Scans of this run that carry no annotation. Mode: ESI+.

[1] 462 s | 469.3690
133.086:47 135.119:15 155.177:13 157.087:35 173.095:14 177.108:25 187.093:14 192.182:16 195.125:16 213.112:33 215.119:15 227.172:15 239.148:51 239.237:28 280.192:15 298.177:15 337.274:13 348.113:16 417.298:14 425.339:21 432.352:14 449.382:64 450.390:100 451.390:15 453.333:40 454.340:19 456.074:15 467.369:15

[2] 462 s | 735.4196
109.101:17 131.086:17 168.107:17 183.095:17 185.050:19 227.169:17 281.095:17 282.193:17 294.215:18 296.891:18 300.082:17 309.278:37 323.151:18 365.141:34 366.140:21 415.432:18 423.253:17 449.297:17 615.444:100 616.449:70 622.368:17 633.436:19 633.467:34 634.461:36 635.465:26 656.487:18 733.448:17 733.463:26

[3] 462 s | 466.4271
105.038:3 131.077:3 133.086:18 135.098:5 142.165:3 177.111:11 178.117:3 201.135:3 212.245:4 221.136:4 239.149:28 240.151:4 299.297:8 311.254:3 333.189:3 343.320:4 396.279:3 405.311:4 405.366:4 411.318:3 413.336:3 422.359:4 446.364:3 446.827:4 448.378:5 449.383:100 450.387:22 451.395:8

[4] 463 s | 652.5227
97.104:4 119.091:3 133.082:3 135.114:3 177.109:3 183.116:3 211.102:3 222.144:4 309.279:100 310.280:18 337.106:53 338.111:7 353.302:4 384.343:3 411.212:3 417.319:3 441.288:3 441.350:4 447.798:3 497.316:3 585.189:3 615.458:3 632.003:3 633.888:3 635.471:33 636.476:10 637.475:4 649.429:3

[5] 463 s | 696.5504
100.011:11 109.103:9 133.086:11 135.102:9 161.052:11 161.138:9 165.125:9 184.137:9 187.101:9 238.149:9 283.272:9 297.196:9 309.278:100 310.281:28 335.192:9 338.169:9 384.124:10 452.869:10 479.774:9 500.296:9 663.485:9 677.456:11 679.497:50 680.504:15 680.653:9 681.478:9 693.460:12 694.518:9

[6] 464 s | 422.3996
91.051:5 97.102:4 105.077:4 121.104:4 131.082:4 133.086:13 136.084:5 151.097:5 151.144:4 175.147:4 177.112:6 195.124:28 196.126:11 211.239:4 215.183:5 234.232:3 235.201:4 246.896:3 255.262:4 259.083:4 259.230:4 267.262:3 331.294:4 361.209:4 372.780:4 405.358:100 406.363:24 407.373:4

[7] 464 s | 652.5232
99.043:6 121.101:6 133.083:11 144.089:6 177.110:20 177.166:7 196.161:6 211.113:6 219.212:6 255.203:7 269.262:7 291.198:6 292.274:6 309.278:74 310.281:21 337.104:100 338.109:18 340.303:6 361.228:6 371.223:6 427.234:6 435.306:6 442.358:6 554.868:6 635.468:30 636.475:15 637.478:7 649.457:9

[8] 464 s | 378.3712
117.092:10 127.146:17 131.086:8 133.085:46 141.168:8 142.997:8 151.096:96 152.104:12 152.997:8 155.183:10 167.005:8 168.995:8 184.113:9 184.998:10 255.273:11 299.301:10 301.144:9 302.190:10 321.313:9 333.294:9 334.181:10 335.149:9 337.181:16 339.182:14 361.330:100 362.276:8 362.332:33 376.205:9

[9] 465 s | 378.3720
107.071:11 113.133:10 128.983:16 133.086:41 140.987:9 147.000:9 150.978:9 151.066:9 151.096:100 152.994:10 156.981:10 174.989:10 179.109:34 189.002:14 223.106:11 239.234:9 247.249:12 250.080:10 302.176:9 337.167:19 339.183:34 340.184:21 355.198:15 357.193:40 358.208:11 360.301:12 361.336:47 363.333:9

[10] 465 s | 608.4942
99.081:6 105.068:6 109.066:6 111.011:7 139.146:6 149.102:6 195.110:6 199.171:6 217.132:6 221.139:9 243.143:8 265.137:6 281.241:7 295.193:14 309.134:6 309.277:100 310.283:34 327.227:18 340.219:7 365.131:6 395.368:8 411.361:8 468.328:6 478.694:6 591.445:37 592.447:11 593.449:6 606.488:7

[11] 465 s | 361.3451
92.058:2 97.102:2 101.965:2 105.034:37 106.035:4 109.097:2 127.151:2 139.001:2 151.093:6 163.076:100 163.206:2 164.079:15 164.961:2 165.077:3 183.103:2 204.089:3 221.123:2 222.121:2 232.077:2 271.151:2 309.279:2 321.208:3 339.175:2 339.222:3 341.308:3 342.299:4 357.230:2 359.265:2

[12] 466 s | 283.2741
95.085:23 109.102:16 111.081:19 111.117:21 115.076:13 121.100:45 122.108:16 123.117:15 125.096:38 129.093:20 135.116:48 137.133:22 139.112:41 143.108:13 149.132:41 153.127:37 163.149:60 167.144:29 177.165:30 181.159:40 191.177:32 195.173:24 209.190:13 223.206:13 247.243:100 248.245:24 265.253:58 266.255:29

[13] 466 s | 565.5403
91.053:5 95.085:4 107.088:5 109.102:7 135.117:6 137.134:5 149.135:7 153.129:5 157.122:5 167.141:5 177.164:5 185.152:4 199.172:6 213.183:9 227.202:8 241.215:5 247.243:19 265.253:100 266.256:11 283.263:59 284.266:16 309.278:42 310.284:8 529.499:19 530.501:10 547.420:12 547.510:9 548.507:7

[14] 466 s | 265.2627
95.087:31 97.102:17 109.100:15 111.079:37 111.110:17 121.101:37 123.114:30 125.091:37 125.141:17 135.118:100 136.120:20 139.149:17 149.133:29 151.147:18 152.153:19 163.143:20 165.164:18 167.139:19 177.168:18 183.175:18 195.179:18 209.186:16 211.931:16 223.198:16 247.080:16 247.241:81 248.240:31 263.242:27

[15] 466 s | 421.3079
116.068:11 117.056:13 123.112:13 127.104:12 130.996:11 141.114:11 155.143:12 159.119:12 171.139:20 173.135:14 183.122:12 219.026:12 229.160:12 272.262:12 328.913:13 339.163:12 339.286:100 340.291:35 341.297:11 342.293:14 363.916:14 365.123:11 365.318:15 383.328:27 384.336:16 405.323:14 405.375:16 419.313:23

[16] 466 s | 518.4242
97.100:10 109.099:5 125.096:10 133.106:5 145.076:6 177.108:6 184.100:5 189.110:6 190.112:5 201.143:5 227.127:74 228.134:16 229.134:10 245.138:100 246.142:15 266.259:6 301.198:6 309.280:48 310.280:13 313.273:82 314.278:25 344.261:6 435.203:9 483.367:57 484.370:31 485.373:9 486.384:6 503.390:17

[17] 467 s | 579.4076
93.047:72 99.085:62 107.086:62 110.102:72 141.109:72 151.105:62 153.045:66 187.147:62 203.042:62 239.160:75 250.119:62 251.165:75 283.263:72 289.098:69 297.165:84 299.249:69 303.152:62 422.215:81 423.912:72 437.258:81 439.098:72 439.352:78 476.309:62 476.400:66 478.329:78 536.224:88 562.520:100 577.370:94

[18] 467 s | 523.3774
93.072:8 96.096:9 105.032:9 133.086:14 133.102:9 143.105:11 173.093:8 227.127:9 244.910:10 246.147:8 247.141:9 282.243:9 283.177:14 299.256:8 309.278:33 310.279:15 330.299:8 337.270:9 479.393:23 480.395:8 489.354:17 503.387:13 509.194:8 520.304:10 520.414:13 521.209:12 521.344:100 521.424:18

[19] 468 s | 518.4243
105.070:4 123.114:4 125.095:11 137.062:7 171.103:9 177.094:5 189.045:4 189.114:9 227.128:73 228.130:12 239.236:4 243.122:22 244.130:4 245.138:100 246.141:21 247.147:5 309.280:5 313.272:93 314.275:17 315.281:5 331.279:5 481.350:7 483.367:50 484.373:18 485.375:11 501.354:5 515.370:5 516.368:5

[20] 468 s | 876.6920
95.092:42 117.092:28 133.086:78 177.110:26 178.114:25 193.099:25 199.076:29 209.061:26 214.114:31 217.062:29 217.118:34 227.055:29 284.274:28 293.203:25 323.051:25 375.176:25 377.243:25 377.297:25 378.352:30 403.240:30 432.379:28 459.324:31 467.348:29 563.345:26 639.583:31 859.636:100 860.644:77 861.645:31

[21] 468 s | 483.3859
95.087:23 98.072:21 109.097:22 111.114:31 125.099:24 141.108:41 149.050:23 171.101:37 218.141:21 227.133:53 228.135:22 235.121:21 239.235:29 240.237:21 283.165:21 293.247:23 313.267:21 409.786:27 445.351:36 449.373:33 451.356:23 460.283:22 460.808:22 465.362:33 467.372:52 480.331:28 481.352:100 481.465:30

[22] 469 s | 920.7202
166.028:17 228.909:16 229.920:19 247.933:14 256.963:18 263.947:15 299.929:17 320.931:13 321.930:53 341.930:23 342.915:24 343.911:15 357.958:14 411.942:15 431.945:17 432.950:16 433.943:29 453.951:43 565.959:75 566.942:24 657.972:37 675.979:21 677.973:73 678.981:21 789.993:100 790.989:19 791.999:14 807.996:18

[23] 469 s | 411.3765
107.053:78 120.067:72 121.101:67 129.068:78 133.067:67 133.100:64 135.116:53 143.083:56 147.124:72 149.127:64 179.183:53 210.144:53 224.122:81 225.040:56 235.079:75 239.129:58 263.083:69 269.187:58 274.257:72 279.168:67 283.216:58 293.056:72 309.789:69 317.292:58 392.300:58 396.386:58 396.416:100 397.079:58

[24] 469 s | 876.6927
95.085:33 97.077:35 112.118:35 133.089:64 158.121:33 177.109:65 227.127:33 269.174:42 269.285:56 309.192:41 310.189:36 313.267:35 313.307:33 319.051:33 365.136:47 399.258:35 464.378:38 467.332:36 523.361:39 524.352:45 596.479:35 696.610:53 824.573:42 840.579:36 859.637:100 860.627:62 873.570:79 874.574:45

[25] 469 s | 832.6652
124.999:27 131.091:33 165.168:29 177.114:32 196.019:34 197.067:30 209.079:36 231.193:33 256.045:32 337.102:42 347.171:29 357.790:30 361.210:30 365.138:41 381.103:36 387.280:33 397.236:29 449.217:29 493.312:32 521.345:75 591.346:36 602.579:32 662.461:34 668.570:30 676.950:29 677.436:42 815.604:100 816.616:62

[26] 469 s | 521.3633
91.034:9 97.102:9 126.099:9 156.991:10 164.112:9 171.095:9 172.105:9 177.110:9 189.109:9 227.127:100 228.132:15 229.196:10 231.051:10 245.136:48 246.139:21 251.128:9 309.284:15 313.273:61 314.276:21 315.278:16 451.508:9 480.397:10 483.366:89 484.370:77 485.384:13 505.390:10 507.365:12 507.417:12

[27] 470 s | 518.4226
95.086:8 97.103:8 107.085:8 125.097:12 151.076:9 171.101:5 213.120:5 227.128:77 228.128:22 229.070:4 239.238:5 243.124:20 244.125:7 245.137:61 246.142:8 255.162:5 313.273:79 314.277:20 315.282:8 392.745:5 426.992:5 448.038:5 481.351:56 482.360:20 483.366:100 484.370:36 485.370:12 499.349:6

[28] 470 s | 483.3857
93.070:20 107.088:19 111.080:18 112.085:23 113.095:22 123.119:19 126.133:20 134.085:21 135.087:19 141.115:31 147.022:21 154.129:19 171.100:100 177.113:35 179.174:18 189.083:17 189.110:31 227.126:97 228.130:30 239.152:31 313.278:19 321.210:18 366.047:19 409.332:18 449.790:19 463.312:19 467.377:26 481.357:68

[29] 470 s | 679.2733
139.003:5 141.088:5 160.130:7 161.995:5 199.140:5 205.096:7 227.064:5 231.193:6 233.138:5 258.204:6 277.212:5 314.994:6 323.148:5 335.221:5 337.105:66 338.109:17 353.228:5 363.223:5 363.257:5 364.896:6 365.137:100 366.141:49 409.388:6 425.309:6 470.254:6 485.465:5 676.497:8 677.421:6

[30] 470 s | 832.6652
117.093:19 119.086:13 133.087:16 151.118:14 161.022:12 174.921:12 221.141:23 226.259:12 228.132:12 231.036:14 283.261:20 291.204:15 310.192:20 311.349:12 313.309:20 328.322:14 337.101:18 437.379:15 453.344:13 485.386:25 522.347:18 523.359:52 655.973:14 782.026:14 815.612:100 816.619:44 817.600:16 829.846:14

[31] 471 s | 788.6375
111.118:7 117.089:7 131.070:9 133.086:12 139.151:7 162.139:6 175.015:5 177.111:33 290.153:6 309.192:11 310.199:9 313.313:17 314.311:8 329.223:5 353.216:7 357.339:9 365.136:22 371.225:8 381.295:6 384.206:7 456.362:6 476.348:7 547.332:6 548.327:6 639.501:5 771.584:100 772.590:41 773.584:11

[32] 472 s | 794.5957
133.083:32 149.096:29 149.135:28 161.133:25 190.126:29 197.078:26 215.127:28 254.172:29 272.715:32 293.206:28 331.236:26 337.102:45 339.138:33 345.230:36 366.141:49 437.325:34 455.276:41 461.269:41 465.416:26 478.342:39 481.369:26 653.922:28 762.542:29 773.579:38 790.610:100 791.612:61 792.544:50 792.629:39

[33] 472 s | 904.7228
115.081:33 117.088:21 157.100:20 173.151:100 174.159:31 177.086:22 184.108:23 187.114:22 231.195:51 231.232:22 233.159:21 233.180:25 289.236:22 307.125:20 309.237:20 348.290:20 447.314:32 487.324:22 490.401:22 493.356:22 495.361:47 658.399:22 667.429:22 687.346:25 827.396:22 849.549:21 887.675:30 901.578:30

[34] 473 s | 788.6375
105.075:24 109.103:34 127.077:28 131.082:25 133.086:47 184.078:37 221.144:27 247.136:25 265.163:29 270.251:25 283.262:29 313.307:48 345.203:27 357.768:28 365.140:70 440.278:25 441.275:31 449.322:100 450.327:69 451.331:31 474.293:27 483.343:27 485.079:25 612.699:29 771.576:99 772.585:54 773.537:29 786.596:34

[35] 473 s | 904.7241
109.064:39 115.111:100 117.088:52 145.098:45 146.096:52 201.146:39 204.103:48 208.082:48 227.064:43 231.196:70 242.288:41 266.217:50 313.270:39 343.152:41 347.283:41 413.752:41 434.311:62 449.246:41 495.371:75 497.329:41 509.036:55 602.876:45 618.767:43 632.363:43 887.663:68 888.664:96 900.600:50 901.673:52

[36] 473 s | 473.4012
107.085:5 125.096:8 139.114:5 163.079:4 173.129:5 191.186:5 196.102:5 201.100:4 203.173:4 213.163:4 217.144:24 221.159:4 239.237:18 263.124:5 273.224:4 299.266:5 313.274:31 314.280:16 331.282:8 394.252:5 395.364:8 414.389:6 437.375:5 455.242:5 455.372:100 456.375:43 457.379:15 471.352:12

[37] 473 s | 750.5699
97.069:14 115.110:13 117.089:17 139.109:24 143.076:13 147.114:20 173.154:24 243.177:13 269.712:14 273.204:14 286.127:13 299.239:15 302.201:13 329.230:13 349.260:17 358.351:17 365.140:17 395.255:18 422.329:15 515.377:14 729.552:25 730.549:14 731.461:13 743.558:14 746.584:100 747.500:25 747.596:70 748.607:17

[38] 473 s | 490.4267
95.085:6 105.066:7 107.083:7 143.105:6 144.108:6 148.117:6 159.113:6 163.151:7 166.089:6 203.139:6 217.144:25 218.144:6 227.166:8 231.051:7 239.233:14 251.051:9 313.274:34 317.175:7 331.288:18 359.191:8 409.142:8 413.348:8 441.367:6 455.373:100 456.372:36 457.376:18 459.370:6 475.372:6

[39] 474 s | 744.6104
97.106:7 117.091:10 124.085:7 133.086:44 177.112:24 221.138:17 251.194:7 269.284:11 309.193:13 311.201:8 313.309:19 314.312:8 335.702:7 337.101:13 353.217:23 355.224:8 357.336:15 365.130:10 372.228:15 397.246:23 417.303:10 463.261:10 485.298:10 503.303:19 504.309:9 727.557:100 728.555:46 729.570:15

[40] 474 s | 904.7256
123.119:33 149.064:38 159.118:32 173.157:100 174.154:35 177.097:32 207.102:32 214.181:32 223.141:40 231.196:37 237.123:32 247.130:32 257.045:32 265.092:35 275.179:40 346.808:35 394.232:38 451.229:38 477.273:33 486.364:33 493.343:38 495.361:35 503.311:33 590.004:37 646.414:33 888.656:57 901.580:37 902.538:38

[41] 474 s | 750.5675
120.084:29 131.070:29 154.030:29 165.127:23 173.152:29 184.078:27 199.146:23 229.814:30 239.243:29 284.173:29 289.244:26 335.709:32 337.102:100 365.131:60 386.806:28 393.198:31 411.241:24 413.344:27 421.374:29 441.296:26 457.259:24 525.291:24 564.445:26 611.401:26 680.846:26 706.498:26 746.596:60 747.591:24

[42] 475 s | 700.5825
133.085:24 161.115:8 175.095:6 177.112:23 221.136:14 225.252:5 265.169:10 269.304:6 283.175:7 309.188:14 313.308:25 314.313:5 327.197:5 337.103:11 341.199:4 353.218:5 357.336:14 358.343:5 371.227:7 397.242:7 459.279:13 460.282:4 603.439:5 683.531:100 683.972:5 684.531:51 685.541:13 686.535:5

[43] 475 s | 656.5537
105.068:4 111.116:6 129.061:4 133.085:11 151.113:4 177.111:14 221.137:9 222.141:7 225.254:5 239.197:4 265.166:5 297.210:4 309.196:7 310.195:10 313.307:13 314.317:8 337.098:6 339.110:4 357.335:10 366.146:4 415.253:10 507.423:6 639.504:100 640.510:34 641.511:13 642.505:5 653.469:6 654.457:5

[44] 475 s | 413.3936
105.070:9 117.070:6 129.068:6 142.098:6 145.100:10 147.116:6 151.114:10 157.101:6 158.101:6 159.118:16 173.129:7 175.144:6 177.127:7 180.161:7 213.162:11 231.173:8 283.245:8 287.272:9 314.302:10 327.301:6 355.335:9 356.359:7 393.364:8 395.368:53 396.368:17 411.305:10 411.361:100 411.692:7

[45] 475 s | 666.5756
91.059:7 145.122:100 146.125:15 201.154:6 217.177:15 218.184:11 225.112:7 227.195:7 253.127:8 289.238:22 290.239:6 291.248:8 323.187:7 361.293:7 362.302:14 366.141:12 393.210:7 433.354:17 434.360:9 437.953:8 505.395:9 506.411:10 577.459:8 649.535:10 650.529:10 662.492:26 663.493:39 664.498:14

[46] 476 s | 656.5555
117.090:3 133.086:20 134.091:3 161.118:4 177.112:17 221.139:7 222.142:3 225.258:2 265.165:7 309.191:8 313.309:15 314.314:4 327.201:2 353.216:4 357.337:13 358.335:3 371.229:4 415.252:16 416.256:3 551.448:3 595.474:8 639.503:100 640.506:42 641.509:10 642.504:2

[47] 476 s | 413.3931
95.084:7 105.073:7 121.100:7 123.114:6 135.117:7 141.095:6 159.118:14 162.131:7 163.153:10 177.123:7 189.020:7 190.162:7 204.186:6 227.183:7 231.176:6 232.222:6 253.196:6 259.201:6 260.246:8 263.195:7 293.230:6 329.183:10 393.340:6 395.255:7 395.364:21 396.371:22 411.309:9 411.361:100

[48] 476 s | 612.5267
133.085:15 134.093:4 161.113:4 177.113:11 212.117:3 221.141:5 239.140:3 263.144:3 265.166:6 269.283:3 277.183:3 313.309:17 314.312:3 337.096:4 337.219:4 357.335:7 358.342:3 371.228:13 372.229:4 403.328:3 427.364:3 454.398:3 463.391:3 507.434:7 551.454:3 595.479:100 596.480:32 597.486:12

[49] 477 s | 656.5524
99.047:7 115.076:8 117.090:6 133.088:20 157.123:6 175.100:6 177.111:12 189.165:6 201.109:6 209.165:6 221.142:14 265.168:18 273.198:6 283.262:8 313.312:20 314.329:7 347.226:15 354.219:6 357.333:8 358.348:7 416.260:11 468.350:6 485.325:6 573.337:6 595.474:13 639.504:100 640.510:30 641.512:21

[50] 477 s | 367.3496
103.055:2 105.071:3 109.099:4 117.069:4 130.076:1 131.088:2 133.103:3 143.085:2 145.100:4 146.104:2 147.116:5 159.116:10 173.135:2 181.155:2 193.196:2 199.149:2 213.047:2 213.168:4 219.212:2 241.193:3 243.097:4 244.103:2 247.238:2 255.210:2 260.249:2 300.268:2 301.288:2 365.137:100

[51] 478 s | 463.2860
107.055:7 118.071:6 139.111:6 149.023:7 157.125:8 250.791:8 255.263:6 273.263:7 287.184:8 293.155:8 297.278:11 303.232:6 305.177:7 317.256:8 361.320:5 362.193:6 383.221:7 383.311:100 384.318:21 385.307:8 389.238:6 428.349:7 436.290:8 445.366:5 445.432:8 446.369:4 461.353:5

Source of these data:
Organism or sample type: Homo sapiens
Instrument: maXis
Preparation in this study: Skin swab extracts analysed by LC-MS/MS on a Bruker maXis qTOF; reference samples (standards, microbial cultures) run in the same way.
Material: skin swab
Project: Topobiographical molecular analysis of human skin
